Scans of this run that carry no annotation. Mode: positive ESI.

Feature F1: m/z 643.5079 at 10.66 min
m/z 177.0447 : 5.6; 177.0882 : 59.8; 178.0922 : 13.8; 179.0711 : 7.2; 179.1031 : 14.7; 193.1193 : 64.6; 202.0693 : 8.6; 209.1481 : 5.5; 221.0768 : 5.2; 250.1534 : 6.0; 265.1837 : 9.0; 276.1330 : 6.5; 337.2316 : 100.0; 338.2369 : 29.6; 353.2643 : 12.6; 366.2003 : 6.0; 497.3831 : 38.7; 498.3713 : 15.1

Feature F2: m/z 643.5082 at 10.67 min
m/z 177.0885 : 100.0; 178.0900 : 13.1; 179.1048 : 4.5; 181.1193 : 4.7; 193.1202 : 96.6; 193.1949 : 4.6; 194.1221 : 16.6; 204.1327 : 4.3; 249.1177 : 5.0; 265.1755 : 10.7; 282.2780 : 4.6; 337.2330 : 92.0; 338.2340 : 21.7; 353.2625 : 21.2; 460.3692 : 4.6; 497.3766 : 46.7; 498.3779 : 13.6; 643.5108 : 5.2

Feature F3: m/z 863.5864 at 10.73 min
m/z 177.0934 : 6.3; 229.1382 : 5.8; 261.1719 : 7.6; 267.1186 : 8.0; 275.0931 : 8.2; 277.2107 : 6.7; 308.2664 : 5.7; 311.1143 : 20.0; 353.1203 : 6.7; 378.1530 : 9.9; 397.3443 : 6.2; 481.4572 : 7.8; 560.3094 : 7.0; 803.5547 : 5.7; 844.6203 : 6.4; 860.6843 : 7.6; 861.5795 : 24.2; 863.5819 : 100.0

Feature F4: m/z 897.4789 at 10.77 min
m/z 205.1247 : 7.2; 219.1705 : 8.6; 397.1674 : 7.8; 415.1611 : 8.3; 460.2172 : 7.6; 563.2285 : 100.0; 564.2285 : 19.7; 565.2425 : 11.7; 619.2900 : 62.7; 620.2827 : 13.0; 621.3040 : 8.0; 675.3503 : 82.7; 676.3501 : 19.0; 681.4221 : 10.4; 711.2791 : 12.9; 731.4722 : 8.3; 767.3426 : 11.6; 869.5220 : 7.6

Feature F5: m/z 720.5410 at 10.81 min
m/z 187.1443 : 12.7; 262.1435 : 14.0; 340.1718 : 9.4; 346.2716 : 8.5; 375.2148 : 13.7; 390.2537 : 20.6; 391.2556 : 9.0; 392.2693 : 8.4; 412.3659 : 10.9; 418.2380 : 8.7; 432.3759 : 9.2; 452.2905 : 13.0; 453.2999 : 12.4; 550.3805 : 8.4; 564.4257 : 41.1; 608.4286 : 31.2; 609.4086 : 35.0; 720.5430 : 100.0

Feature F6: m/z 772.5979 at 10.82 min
m/z 193.0860 : 12.8; 203.0723 : 14.1; 221.0819 : 34.9; 239.0896 : 33.2; 262.0765 : 16.0; 265.0726 : 12.9; 267.0867 : 100.0; 268.0831 : 32.4; 283.0812 : 15.1; 285.0972 : 88.9; 295.1569 : 24.6; 305.1295 : 14.1; 325.0934 : 12.8; 435.3433 : 16.0; 491.3655 : 16.7; 492.3784 : 12.9; 769.5917 : 19.5; 770.6068 : 17.7

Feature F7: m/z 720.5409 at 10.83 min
m/z 236.1572 : 7.6; 239.2429 : 7.8; 277.1608 : 7.8; 410.2903 : 10.3; 452.3060 : 11.4; 453.3130 : 18.4; 454.3119 : 12.1; 491.3629 : 8.9; 495.2762 : 7.5; 548.4025 : 13.4; 561.3737 : 9.2; 564.4227 : 18.9; 565.4297 : 14.2; 608.4178 : 39.3; 609.4146 : 14.7; 610.4166 : 8.2; 612.5833 : 8.2; 720.5416 : 100.0

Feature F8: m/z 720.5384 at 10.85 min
m/z 304.2475 : 2.3; 390.2607 : 6.1; 424.3910 : 2.2; 436.2731 : 9.5; 452.3029 : 5.4; 495.2636 : 2.6; 496.2928 : 12.1; 497.2875 : 4.0; 548.3916 : 6.7; 549.4017 : 5.2; 564.4241 : 6.2; 567.4055 : 2.4; 608.4172 : 37.8; 609.4250 : 10.4; 610.4256 : 3.2; 678.5330 : 3.1; 717.5244 : 2.4; 720.5377 : 100.0

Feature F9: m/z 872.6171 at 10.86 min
m/z 325.1329 : 4.6; 362.1583 : 8.1; 363.1532 : 5.1; 364.1713 : 4.5; 380.1699 : 4.7; 418.2276 : 4.5; 435.2189 : 5.1; 533.2542 : 7.8; 592.2603 : 13.5; 593.2764 : 27.7; 595.2743 : 4.1; 812.6052 : 5.1; 813.5801 : 5.7; 813.6271 : 6.3; 841.4836 : 5.4; 842.4944 : 6.2; 870.6034 : 15.0; 872.6174 : 100.0

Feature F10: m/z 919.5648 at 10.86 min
m/z 309.2440 : 23.1; 368.0918 : 21.5; 575.2699 : 23.4; 581.2749 : 33.7; 591.2637 : 49.5; 592.2598 : 20.2; 594.3113 : 23.3; 607.2969 : 24.3; 625.2565 : 19.9; 639.2438 : 22.4; 640.2761 : 30.0; 641.2911 : 90.0; 642.2990 : 30.7; 691.3089 : 100.0; 702.3309 : 22.4; 744.3351 : 32.1; 901.5493 : 19.4; 902.5509 : 20.6

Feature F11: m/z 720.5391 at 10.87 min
m/z 173.0930 : 4.0; 232.1432 : 4.7; 234.1445 : 4.2; 278.1364 : 4.3; 284.1830 : 3.2; 324.1436 : 10.5; 436.2717 : 12.2; 496.2965 : 19.3; 497.2951 : 4.3; 548.3984 : 5.5; 548.4474 : 4.1; 573.5001 : 3.3; 607.3951 : 3.6; 608.4119 : 38.8; 609.4258 : 8.6; 610.4217 : 6.0; 718.5626 : 3.4; 720.5410 : 100.0

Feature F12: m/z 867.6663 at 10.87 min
m/z 185.0646 : 10.1; 283.1152 : 8.5; 316.1537 : 22.7; 323.1078 : 9.6; 329.2451 : 8.3; 332.1560 : 8.5; 344.1528 : 12.4; 360.1474 : 11.7; 362.1617 : 100.0; 363.1611 : 25.7; 380.1676 : 56.2; 381.1748 : 33.0; 436.2289 : 21.5; 533.2501 : 13.4; 593.2903 : 12.3; 812.5836 : 11.5; 852.7214 : 9.0; 867.6720 : 9.0

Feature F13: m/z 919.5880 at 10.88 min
m/z 537.2442 : 10.7; 562.2461 : 5.8; 581.2722 : 18.6; 591.2548 : 6.9; 607.2643 : 6.9; 609.2766 : 11.1; 625.2661 : 15.3; 640.2900 : 11.6; 641.2126 : 6.0; 641.2512 : 6.0; 641.2952 : 52.9; 642.3108 : 16.4; 643.3030 : 6.2; 691.3134 : 11.1; 692.3203 : 6.8; 899.5200 : 5.4; 917.5340 : 12.4; 919.5898 : 100.0

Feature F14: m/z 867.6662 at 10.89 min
m/z 288.1633 : 18.7; 297.3227 : 14.0; 316.1524 : 16.8; 317.1588 : 21.4; 323.1164 : 19.6; 334.1588 : 21.9; 337.2743 : 14.2; 344.1613 : 13.2; 360.1416 : 41.3; 362.1581 : 100.0; 363.1686 : 31.2; 378.1441 : 16.8; 380.1675 : 94.9; 381.1745 : 16.8; 436.2412 : 25.0; 593.2816 : 41.2; 811.5948 : 12.8; 864.6125 : 13.8

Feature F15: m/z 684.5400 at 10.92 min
m/z 211.0609 : 14.0; 211.1135 : 7.9; 221.0474 : 44.5; 221.0772 : 10.0; 222.0526 : 8.8; 239.0534 : 100.0; 240.0600 : 10.0; 241.0729 : 10.0; 249.1139 : 9.3; 268.1626 : 8.8; 323.1308 : 7.9; 372.3368 : 8.9; 394.1445 : 10.2; 397.2859 : 7.9; 426.3460 : 10.0; 456.3712 : 9.9; 468.4127 : 9.3; 664.4323 : 8.5

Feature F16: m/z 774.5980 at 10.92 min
m/z 249.0745 : 49.9; 265.0616 : 23.3; 267.0868 : 100.0; 285.0953 : 98.9; 355.2022 : 23.1; 359.0303 : 47.1; 398.2174 : 32.5; 429.0909 : 24.3; 479.3661 : 38.5; 493.3788 : 27.5; 497.3358 : 23.1; 503.3708 : 40.3; 504.3901 : 23.8; 511.3493 : 78.3; 555.4081 : 32.7; 772.5576 : 26.8; 772.6252 : 39.6; 774.6071 : 39.1

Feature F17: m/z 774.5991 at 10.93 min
m/z 244.1728 : 22.8; 249.0716 : 29.3; 265.2571 : 25.0; 267.0835 : 100.0; 286.0987 : 25.7; 341.1614 : 21.0; 355.0732 : 22.0; 359.0277 : 31.3; 360.0056 : 22.4; 363.2593 : 20.4; 479.3772 : 32.3; 503.3743 : 52.5; 511.3648 : 28.9; 512.3613 : 48.3; 715.5175 : 22.0; 755.6242 : 22.2; 771.5773 : 23.0; 772.5956 : 27.7

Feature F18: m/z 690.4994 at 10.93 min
m/z 215.1594 : 19.6; 216.1859 : 15.2; 229.1685 : 15.2; 240.1000 : 15.2; 255.1562 : 13.9; 261.2194 : 13.7; 280.1481 : 12.5; 295.2441 : 16.4; 354.1902 : 13.9; 420.2726 : 12.5; 465.2429 : 21.7; 523.4470 : 15.4; 532.9394 : 13.0; 577.3722 : 100.0; 578.3745 : 89.1; 688.5731 : 13.2; 688.6542 : 17.4; 690.4926 : 89.8

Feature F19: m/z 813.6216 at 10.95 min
m/z 216.0723 : 11.1; 220.1210 : 12.0; 265.2544 : 15.8; 279.2265 : 11.7; 300.2067 : 10.8; 381.2577 : 12.6; 400.3334 : 11.6; 480.3293 : 11.9; 480.3863 : 11.3; 510.3787 : 18.0; 528.3547 : 13.0; 531.3627 : 36.6; 532.4064 : 15.8; 536.2736 : 10.7; 539.1405 : 11.3; 811.5966 : 41.1; 811.6851 : 14.0; 813.6209 : 100.0

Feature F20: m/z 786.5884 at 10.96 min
m/z 209.0842 : 6.3; 244.1277 : 6.1; 280.0851 : 5.8; 281.1011 : 5.0; 286.2310 : 4.9; 303.2329 : 5.0; 305.2067 : 7.3; 428.3739 : 8.3; 489.2718 : 5.6; 493.3643 : 5.0; 503.3853 : 6.5; 505.3826 : 7.4; 506.4086 : 6.4; 507.3977 : 7.4; 531.4023 : 5.1; 607.4127 : 5.1; 784.5757 : 15.7; 786.5821 : 100.0

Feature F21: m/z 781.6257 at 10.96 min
m/z 218.1580 : 18.3; 244.1317 : 16.9; 246.1495 : 31.5; 274.1429 : 22.0; 279.0887 : 16.5; 290.1403 : 62.6; 316.1207 : 46.9; 318.1337 : 66.8; 328.2271 : 18.1; 336.1405 : 100.0; 337.1500 : 18.6; 392.2047 : 28.4; 509.3748 : 29.1; 610.4821 : 21.8; 747.6271 : 18.3; 778.5711 : 25.4; 779.5548 : 18.1; 779.6371 : 21.4

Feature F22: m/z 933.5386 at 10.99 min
m/z 349.1611 : 8.6; 357.0633 : 9.3; 533.2181 : 13.2; 595.2170 : 16.2; 597.4882 : 9.6; 599.4976 : 11.7; 605.2379 : 40.3; 606.2540 : 19.7; 637.2252 : 12.5; 638.2332 : 15.0; 655.2399 : 100.0; 656.2441 : 16.4; 680.4681 : 8.9; 845.6200 : 21.6; 915.5297 : 14.4; 916.5330 : 17.4; 917.5524 : 20.5; 933.5270 : 17.0

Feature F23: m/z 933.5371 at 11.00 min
m/z 473.3168 : 7.8; 567.2231 : 7.8; 568.2311 : 33.3; 596.2270 : 9.5; 599.5010 : 8.2; 605.2352 : 21.7; 611.2498 : 14.6; 637.2303 : 16.9; 638.2390 : 9.7; 655.2387 : 100.0; 656.2319 : 24.6; 691.2812 : 7.8; 845.6208 : 12.8; 846.6271 : 18.9; 915.5140 : 16.7; 916.5255 : 11.3; 917.5366 : 12.8; 933.5361 : 20.4

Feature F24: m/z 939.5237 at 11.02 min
m/z 355.1529 : 10.2; 541.1751 : 25.2; 556.1969 : 63.2; 557.2092 : 18.1; 569.2167 : 15.1; 583.2301 : 15.1; 596.4813 : 10.0; 600.5099 : 10.0; 611.2307 : 13.7; 641.2306 : 27.8; 642.2389 : 77.7; 643.2571 : 25.0; 711.2852 : 12.1; 921.5118 : 23.7; 921.5997 : 11.3; 922.5232 : 22.7; 923.5289 : 26.5; 939.5236 : 100.0

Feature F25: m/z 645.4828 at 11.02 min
m/z 180.0703 : 11.8; 193.1217 : 57.8; 198.1474 : 20.8; 201.1028 : 15.8; 237.1107 : 31.1; 238.1198 : 16.0; 259.1542 : 13.9; 313.1949 : 14.7; 313.2253 : 23.7; 337.1973 : 11.3; 355.1887 : 13.0; 399.1990 : 13.7; 412.3934 : 11.3; 433.3416 : 15.1; 459.3023 : 20.4; 602.4860 : 13.9; 643.4950 : 29.2; 645.4904 : 100.0

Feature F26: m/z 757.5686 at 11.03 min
m/z 188.1050 : 3.1; 199.0961 : 2.5; 211.2105 : 2.8; 355.2549 : 2.4; 375.3527 : 4.6; 377.2534 : 2.9; 431.2462 : 2.6; 437.3212 : 2.9; 511.2391 : 2.1; 515.3828 : 2.2; 543.3865 : 2.3; 561.3896 : 2.3; 575.5920 : 2.2; 645.4489 : 8.4; 724.3940 : 3.1; 755.5664 : 3.2; 755.6202 : 3.3; 757.5716 : 100.0

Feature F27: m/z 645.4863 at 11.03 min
m/z 193.1196 : 100.0; 198.9745 : 18.8; 236.1591 : 14.9; 237.1158 : 17.9; 267.0169 : 19.6; 281.2001 : 15.8; 369.3313 : 24.1; 377.1947 : 20.0; 392.2725 : 12.2; 407.2220 : 11.3; 459.2444 : 11.9; 523.2900 : 11.3; 540.3590 : 20.7; 559.2667 : 16.9; 587.2703 : 10.7; 591.3499 : 12.1; 643.4733 : 13.9; 645.4766 : 73.0

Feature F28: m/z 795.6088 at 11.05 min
m/z 291.0922 : 11.5; 313.2748 : 10.0; 354.2473 : 9.0; 367.1436 : 25.1; 368.1504 : 11.1; 411.3592 : 10.0; 470.3320 : 10.6; 475.1956 : 12.0; 491.3653 : 9.2; 514.3567 : 9.8; 521.3770 : 12.6; 591.4910 : 12.9; 604.5386 : 15.2; 736.6345 : 13.0; 791.5759 : 15.3; 792.5797 : 18.4; 793.6261 : 11.2; 795.6124 : 100.0

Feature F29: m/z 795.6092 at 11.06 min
m/z 181.1581 : 9.4; 195.0993 : 8.6; 247.2356 : 8.9; 399.1945 : 10.3; 399.3150 : 8.9; 492.3769 : 17.1; 493.3869 : 26.8; 494.3906 : 10.4; 513.3496 : 9.9; 523.3787 : 10.9; 601.5155 : 11.5; 624.5024 : 11.8; 666.4948 : 8.9; 723.5573 : 10.9; 791.5757 : 10.2; 792.5652 : 24.0; 793.6193 : 10.8; 795.6073 : 100.0

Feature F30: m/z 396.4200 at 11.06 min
m/z 307.1288 : 11.9; 394.2080 : 7.8; 396.4201 : 100.0

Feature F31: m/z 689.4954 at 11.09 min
m/z 198.0782 : 2.6; 211.1468 : 3.1; 223.0580 : 3.3; 240.0616 : 5.0; 241.0693 : 22.7; 242.0778 : 5.1; 259.0905 : 3.1; 303.0264 : 2.4; 382.2728 : 3.4; 429.3577 : 3.5; 465.2570 : 3.9; 577.3695 : 20.4; 578.3837 : 4.6; 579.3894 : 6.3; 633.4256 : 2.3; 686.5648 : 3.1; 687.6500 : 2.4; 689.4938 : 100.0

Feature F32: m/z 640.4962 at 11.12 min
m/z 177.1668 : 16.1; 188.0805 : 14.2; 255.1016 : 20.5; 313.1792 : 27.1; 339.1610 : 22.4; 347.2764 : 18.8; 357.1687 : 30.4; 363.3126 : 16.7; 451.3596 : 12.1; 454.3655 : 13.5; 455.3614 : 14.6; 539.3767 : 37.8; 540.3773 : 15.0; 579.4819 : 17.3; 592.5679 : 15.4; 605.4570 : 100.0; 606.4590 : 30.5; 638.5795 : 16.9

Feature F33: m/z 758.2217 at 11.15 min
m/z 221.0812 : 12.6; 225.0421 : 31.3; 239.0987 : 18.0; 281.0486 : 23.2; 282.0518 : 13.9; 299.0611 : 100.0; 300.0622 : 37.6; 301.0613 : 22.6; 341.0160 : 11.9; 355.0697 : 46.4; 357.0710 : 12.6; 359.0287 : 68.1; 360.0273 : 17.9; 361.0310 : 13.6; 415.0433 : 47.7; 416.0386 : 17.9; 429.0884 : 27.4; 430.0798 : 13.4

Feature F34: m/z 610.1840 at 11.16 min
m/z 239.0947 : 42.0; 240.0967 : 10.2; 266.9998 : 15.3; 281.0502 : 11.3; 285.0095 : 61.8; 286.0117 : 12.0; 287.0051 : 8.7; 299.0632 : 52.1; 300.0627 : 17.1; 303.0239 : 11.3; 344.9749 : 8.9; 355.0705 : 100.0; 356.0725 : 35.7; 357.0675 : 20.8; 373.0869 : 9.3; 400.9848 : 23.7; 415.0336 : 9.3; 418.9968 : 22.7

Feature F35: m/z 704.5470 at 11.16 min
m/z 206.1166 : 15.4; 233.1915 : 20.1; 245.1191 : 17.5; 246.1161 : 20.3; 276.1587 : 22.0; 286.1414 : 33.0; 304.1564 : 81.1; 322.1616 : 100.0; 339.1763 : 16.3; 350.1582 : 39.2; 355.0620 : 19.2; 369.1838 : 15.6; 434.2929 : 72.7; 462.2899 : 29.2; 463.3045 : 18.8; 546.4111 : 15.7; 701.5811 : 19.2; 704.5457 : 40.5

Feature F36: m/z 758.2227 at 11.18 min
m/z 221.0872 : 18.3; 225.0407 : 20.3; 239.0958 : 42.7; 281.0522 : 55.5; 282.0543 : 20.1; 299.0633 : 100.0; 300.0634 : 23.9; 301.0607 : 13.4; 341.0190 : 28.3; 344.9749 : 16.5; 355.0696 : 42.3; 359.0282 : 79.0; 360.0271 : 38.4; 361.0254 : 16.4; 415.0402 : 54.9; 416.0416 : 13.9; 417.0330 : 14.9; 429.0923 : 21.2

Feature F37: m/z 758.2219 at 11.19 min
m/z 221.0879 : 12.1; 225.0448 : 31.2; 239.0948 : 34.8; 281.0517 : 37.9; 299.0627 : 100.0; 300.0636 : 25.5; 301.0581 : 14.0; 341.0176 : 26.2; 343.0083 : 10.5; 344.9738 : 18.9; 355.0709 : 38.7; 356.0736 : 11.4; 359.0298 : 51.8; 360.0288 : 25.9; 415.0355 : 47.9; 416.0356 : 19.3; 429.0892 : 23.0; 430.0910 : 10.1

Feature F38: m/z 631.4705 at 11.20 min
m/z 189.1620 : 13.0; 191.1018 : 9.9; 193.1195 : 100.0; 206.0403 : 13.4; 237.1059 : 39.6; 238.1099 : 11.5; 285.2663 : 9.7; 297.0878 : 8.6; 355.0665 : 8.1; 364.2853 : 10.4; 371.1125 : 15.8; 380.2919 : 8.2; 395.3610 : 8.1; 397.3670 : 9.1; 450.1872 : 7.8; 541.5022 : 8.6; 562.4576 : 8.6; 631.4673 : 85.2

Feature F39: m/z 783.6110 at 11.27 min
m/z 203.1391 : 19.5; 290.1390 : 26.9; 299.0505 : 12.5; 313.2860 : 18.2; 327.2597 : 12.5; 350.1904 : 23.1; 362.2312 : 17.4; 368.2039 : 25.4; 427.3451 : 15.9; 467.3624 : 16.1; 473.4169 : 14.0; 507.3614 : 14.8; 577.5397 : 13.6; 621.5280 : 13.3; 735.4965 : 14.4; 779.4969 : 18.6; 781.1730 : 16.5; 783.6181 : 100.0

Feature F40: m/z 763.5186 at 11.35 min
m/z 313.2769 : 17.1; 361.3114 : 12.8; 467.3813 : 12.2; 492.0697 : 15.2; 495.2586 : 13.2; 551.3256 : 14.9; 607.3830 : 23.5; 608.3991 : 18.2; 609.4014 : 12.8; 663.4635 : 19.0; 664.3177 : 100.0; 665.3281 : 16.1; 696.3231 : 28.1; 697.3221 : 12.5; 701.6604 : 11.1; 702.4139 : 13.4; 761.5756 : 22.6; 761.6810 : 11.1

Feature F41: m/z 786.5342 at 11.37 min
m/z 231.0123 : 9.1; 263.2366 : 11.8; 439.2021 : 19.3; 495.2633 : 54.4; 496.2662 : 15.5; 501.3538 : 16.0; 551.3313 : 97.5; 552.3396 : 42.2; 575.5240 : 9.2; 607.3885 : 100.0; 608.4014 : 39.7; 615.5134 : 11.0; 619.5300 : 9.5; 634.5259 : 7.9; 663.4578 : 45.2; 664.3358 : 8.6; 664.4594 : 27.1; 783.6139 : 14.3

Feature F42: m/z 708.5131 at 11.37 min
m/z 355.1961 : 4.8; 495.2617 : 28.9; 495.3181 : 6.8; 496.2790 : 7.7; 535.2964 : 5.1; 551.3268 : 100.0; 552.3307 : 32.5; 556.5753 : 4.5; 607.3915 : 80.2; 608.4027 : 30.7; 609.3972 : 14.6; 662.4519 : 4.9; 663.4641 : 20.3; 664.4495 : 10.6; 686.4363 : 4.6; 687.4545 : 14.9; 688.4713 : 5.0; 700.9675 : 7.4

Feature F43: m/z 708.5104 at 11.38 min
m/z 398.3072 : 10.3; 439.2043 : 18.4; 495.2571 : 73.5; 496.2696 : 20.7; 497.2711 : 12.0; 551.3297 : 100.0; 552.3318 : 70.5; 553.3256 : 12.7; 606.9630 : 12.4; 607.3911 : 99.4; 608.3976 : 63.4; 609.3977 : 13.8; 647.4189 : 20.1; 648.4156 : 11.8; 663.4504 : 25.2; 664.4395 : 18.3; 687.4437 : 9.7; 692.4279 : 21.9

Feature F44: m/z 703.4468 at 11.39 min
m/z 183.1409 : 17.9; 228.1072 : 8.7; 285.0124 : 9.3; 301.0558 : 11.5; 351.1674 : 10.4; 360.0279 : 9.5; 392.3103 : 17.0; 495.2695 : 17.3; 524.3422 : 9.0; 551.3375 : 16.7; 629.4619 : 13.1; 685.4296 : 100.0; 686.4385 : 83.2; 687.4474 : 43.6; 688.4839 : 10.7; 700.0867 : 16.7; 701.0036 : 10.6; 701.4321 : 12.7

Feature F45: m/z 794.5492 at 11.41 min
m/z 179.1087 : 14.2; 279.2288 : 12.9; 417.2365 : 11.4; 439.2140 : 11.0; 493.3726 : 11.0; 494.3884 : 13.6; 495.2660 : 31.2; 496.2629 : 24.1; 496.4509 : 12.1; 515.3858 : 11.0; 551.3354 : 100.0; 552.3297 : 19.6; 553.3371 : 18.3; 607.3898 : 65.3; 608.3824 : 32.2; 663.4521 : 64.5; 664.4708 : 16.4; 713.6787 : 11.2

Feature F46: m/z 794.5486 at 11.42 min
m/z 204.1929 : 21.0; 363.2713 : 16.7; 366.2278 : 11.5; 489.3568 : 12.6; 495.2626 : 35.3; 496.2845 : 39.7; 499.2960 : 11.3; 515.4048 : 12.8; 551.3372 : 55.5; 552.3370 : 28.8; 607.3934 : 100.0; 608.4003 : 55.3; 620.0524 : 16.3; 662.0397 : 10.4; 663.4573 : 36.0; 664.4553 : 18.6; 752.5585 : 11.7; 773.5239 : 13.4

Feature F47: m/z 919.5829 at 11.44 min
m/z 371.1047 : 23.9; 464.2761 : 23.0; 537.2427 : 22.4; 552.2719 : 31.7; 579.2596 : 22.1; 579.2835 : 30.8; 592.2584 : 22.1; 607.2481 : 39.9; 608.2762 : 23.9; 636.2833 : 25.4; 641.3047 : 100.0; 642.2681 : 70.7; 883.5619 : 29.6; 885.5800 : 31.7; 903.5391 : 24.8; 917.5682 : 79.2; 917.6086 : 54.1; 917.6638 : 25.7

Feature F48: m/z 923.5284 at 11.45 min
m/z 355.0703 : 15.5; 374.1095 : 11.5; 551.1998 : 12.3; 553.2161 : 10.8; 569.2278 : 49.2; 570.2139 : 20.1; 578.3206 : 13.8; 582.2737 : 12.9; 641.2936 : 18.3; 645.2321 : 29.1; 646.2150 : 12.6; 698.3190 : 11.3; 919.6096 : 15.3; 919.6904 : 12.6; 920.5701 : 18.1; 921.5067 : 27.8; 922.0146 : 93.2; 923.5207 : 100.0

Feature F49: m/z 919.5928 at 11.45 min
m/z 534.2266 : 17.6; 551.2972 : 16.9; 555.9393 : 23.6; 569.2156 : 38.8; 579.2795 : 30.8; 591.2664 : 23.3; 593.2883 : 16.1; 607.2570 : 37.8; 608.2412 : 15.7; 627.2107 : 21.5; 639.2753 : 26.2; 641.2725 : 29.8; 645.2356 : 49.0; 868.5649 : 15.7; 885.5900 : 18.8; 892.7368 : 15.5; 901.5782 : 22.7; 919.5953 : 100.0

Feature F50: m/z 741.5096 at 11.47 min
m/z 223.1489 : 6.4; 233.1909 : 7.9; 242.1477 : 7.4; 259.2354 : 6.0; 271.0063 : 5.0; 273.0703 : 9.1; 319.2297 : 5.1; 347.1871 : 5.1; 377.3200 : 11.3; 457.1786 : 6.5; 465.3344 : 6.3; 608.4049 : 5.2; 685.4219 : 5.2; 686.4630 : 8.3; 730.5098 : 6.1; 737.5660 : 5.1; 739.4803 : 16.9; 741.5074 : 100.0

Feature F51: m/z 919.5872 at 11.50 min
m/z 227.0190 : 7.5; 355.0674 : 8.4; 359.0296 : 10.7; 569.2136 : 100.0; 570.2204 : 17.3; 579.2231 : 5.8; 579.2673 : 14.9; 582.2752 : 10.8; 593.2635 : 6.7; 613.2106 : 19.3; 638.2554 : 7.7; 639.2764 : 6.1; 640.2891 : 9.4; 641.2903 : 10.1; 645.2268 : 45.3; 885.5499 : 12.3; 917.5522 : 6.8; 919.5816 : 25.4

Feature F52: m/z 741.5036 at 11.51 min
m/z 233.1669 : 4.5; 317.2002 : 5.3; 378.2248 : 2.4; 420.0637 : 7.2; 425.3357 : 2.8; 551.3315 : 5.8; 577.1743 : 2.4; 667.3900 : 4.2; 685.4323 : 6.8; 735.7799 : 3.7; 738.4396 : 4.8; 738.5062 : 4.8; 738.6750 : 5.1; 739.5460 : 6.1; 739.7776 : 2.9; 741.5073 : 100.0

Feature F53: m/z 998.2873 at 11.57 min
m/z 281.0520 : 18.4; 285.0124 : 11.2; 299.0606 : 44.4; 300.0694 : 11.3; 301.0574 : 11.1; 341.0102 : 11.8; 355.0713 : 100.0; 356.0692 : 75.6; 357.0623 : 27.3; 359.0238 : 21.8; 359.0506 : 11.6; 360.0236 : 34.7; 371.0982 : 53.2; 372.0980 : 13.6; 373.0778 : 21.4; 429.0869 : 61.0; 431.0802 : 19.6; 445.1196 : 29.1

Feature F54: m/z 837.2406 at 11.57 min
m/z 221.0847 : 15.8; 223.0817 : 25.1; 225.0448 : 24.1; 227.0512 : 17.3; 239.0956 : 32.7; 241.0921 : 21.0; 281.0480 : 18.0; 299.0630 : 48.5; 300.0623 : 34.4; 301.0546 : 35.7; 341.0211 : 16.6; 355.0674 : 59.0; 356.0698 : 56.2; 357.0659 : 100.0; 358.0764 : 28.9; 360.0291 : 27.8; 415.0463 : 26.6; 416.0379 : 27.0

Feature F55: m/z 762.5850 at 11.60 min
m/z 382.2227 : 14.6; 418.0313 : 17.5; 495.3348 : 15.4; 539.0394 : 15.0; 580.4562 : 15.4; 592.4342 : 15.2; 593.5123 : 18.1; 606.4604 : 45.6; 607.4666 : 15.6; 650.4623 : 25.5; 651.4247 : 15.4; 651.4734 : 15.6; 706.6181 : 39.2; 707.6724 : 24.4; 724.4683 : 14.2; 759.5876 : 57.3; 759.6531 : 17.9; 762.5873 : 100.0

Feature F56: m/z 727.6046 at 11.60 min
m/z 271.2002 : 15.3; 277.1808 : 11.1; 313.2723 : 17.3; 319.2268 : 69.0; 320.2435 : 12.0; 330.1768 : 11.1; 365.2838 : 12.2; 378.3277 : 10.6; 385.2547 : 14.9; 399.3421 : 13.0; 429.2660 : 13.2; 433.3108 : 28.7; 434.3127 : 10.6; 453.3523 : 14.5; 667.6246 : 10.7; 686.4378 : 30.0; 712.5540 : 11.7; 727.5975 : 100.0

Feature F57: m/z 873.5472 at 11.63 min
m/z 319.2368 : 9.3; 386.1454 : 10.8; 460.2623 : 10.1; 552.2753 : 14.9; 553.2894 : 23.5; 565.2363 : 17.1; 592.2745 : 18.4; 593.2684 : 11.4; 597.2939 : 9.9; 755.5676 : 15.6; 756.5187 : 10.8; 757.5398 : 8.9; 768.5830 : 9.9; 803.5509 : 9.6; 807.1849 : 9.6; 870.5786 : 24.0; 871.5555 : 18.2; 873.5435 : 100.0

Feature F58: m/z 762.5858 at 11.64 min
m/z 234.1522 : 17.7; 355.0636 : 13.5; 420.0033 : 11.4; 442.3379 : 13.5; 489.0604 : 14.4; 494.3459 : 15.2; 520.3154 : 17.8; 540.3014 : 11.4; 577.5111 : 14.3; 595.4517 : 11.4; 606.4690 : 44.0; 650.4664 : 27.6; 705.6469 : 11.6; 706.6248 : 54.4; 707.4181 : 15.4; 759.5667 : 18.1; 760.6168 : 32.9; 762.5900 : 100.0

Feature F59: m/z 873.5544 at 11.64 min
m/z 266.2450 : 7.7; 386.3387 : 4.7; 434.2122 : 8.1; 475.2323 : 4.6; 554.2787 : 5.1; 592.2851 : 14.4; 593.2679 : 9.0; 593.4470 : 5.9; 597.2731 : 8.8; 745.9954 : 5.2; 814.6196 : 7.1; 831.5949 : 5.2; 869.5684 : 7.6; 870.5553 : 17.7; 870.6333 : 6.9; 870.6737 : 5.7; 871.5450 : 8.7; 873.5519 : 100.0

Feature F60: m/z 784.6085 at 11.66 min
m/z 175.1467 : 30.7; 339.2914 : 31.2; 351.2466 : 31.6; 356.7071 : 28.4; 501.3545 : 58.6; 516.3586 : 32.1; 585.4923 : 40.9; 603.5278 : 45.1; 605.5479 : 32.6; 625.5204 : 56.7; 643.4926 : 27.4; 664.4462 : 43.7; 669.4341 : 40.9; 680.5286 : 29.8; 718.5901 : 29.3; 722.5463 : 30.2; 722.6100 : 32.1; 784.6177 : 100.0

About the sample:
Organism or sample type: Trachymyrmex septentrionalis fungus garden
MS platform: maXis
This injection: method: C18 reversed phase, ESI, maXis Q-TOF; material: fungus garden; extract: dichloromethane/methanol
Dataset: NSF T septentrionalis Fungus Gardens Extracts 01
